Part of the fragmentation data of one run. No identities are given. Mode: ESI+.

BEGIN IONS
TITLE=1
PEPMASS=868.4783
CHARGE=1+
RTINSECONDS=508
823.4193 999
824.4225 326
703.3970 103
344.0700 53
543.1772 43
805.4078 36
634.3754 34
END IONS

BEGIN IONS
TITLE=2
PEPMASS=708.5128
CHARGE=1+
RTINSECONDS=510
551.3295 999
495.2669 737
607.3925 649
552.3328 206
447.3590 188
663.4547 168
608.3958 133
496.2702 97
567.4982 96
439.2033 78
199.1811 72
664.4576 51
245.1866 47
END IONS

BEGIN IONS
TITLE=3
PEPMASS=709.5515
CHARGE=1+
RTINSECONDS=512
447.3589 999
245.1864 494
199.1808 282
132.1022 281
551.3293 240
495.2668 229
552.3327 207
227.1757 194
448.3623 186
607.3925 154
608.3956 150
496.2696 113
185.1652 90
334.2744 83
END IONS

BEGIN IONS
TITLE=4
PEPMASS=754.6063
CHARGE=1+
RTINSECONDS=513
447.3589 999
245.1865 276
448.3619 152
132.1021 129
199.1808 121
227.1759 118
465.3697 84
END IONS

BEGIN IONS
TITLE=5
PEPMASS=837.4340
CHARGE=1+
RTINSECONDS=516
837.4348 999
717.4136 214
344.0700 183
819.4258 121
648.3933 79
718.4189 69
676.3877 68
526.1517 57
543.1780 53
343.0616 52
807.4199 40
555.1782 37
361.0721 36
489.3148 35
END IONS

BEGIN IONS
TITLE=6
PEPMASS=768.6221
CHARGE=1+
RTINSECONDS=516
447.3591 999
259.2022 272
146.1180 241
199.1809 169
448.3634 163
227.1758 142
465.3702 115
END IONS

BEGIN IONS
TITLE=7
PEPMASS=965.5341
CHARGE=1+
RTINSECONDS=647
286.9909 999
897.5455 845
898.5490 248
226.9518 117
308.9730 113
158.9646 42
305.0014 32
362.9275 30
END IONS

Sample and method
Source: Streptomyces sp.
MS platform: Q Exactive
Preparation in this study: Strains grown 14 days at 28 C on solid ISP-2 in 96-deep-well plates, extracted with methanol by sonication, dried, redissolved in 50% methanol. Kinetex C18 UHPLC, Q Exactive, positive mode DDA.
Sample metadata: method: C18 reversed phase, positive mode DDA, Q Exactive; extract: methanol; medium: ISP-2 agar; time: 14 days; material: culture extract
Data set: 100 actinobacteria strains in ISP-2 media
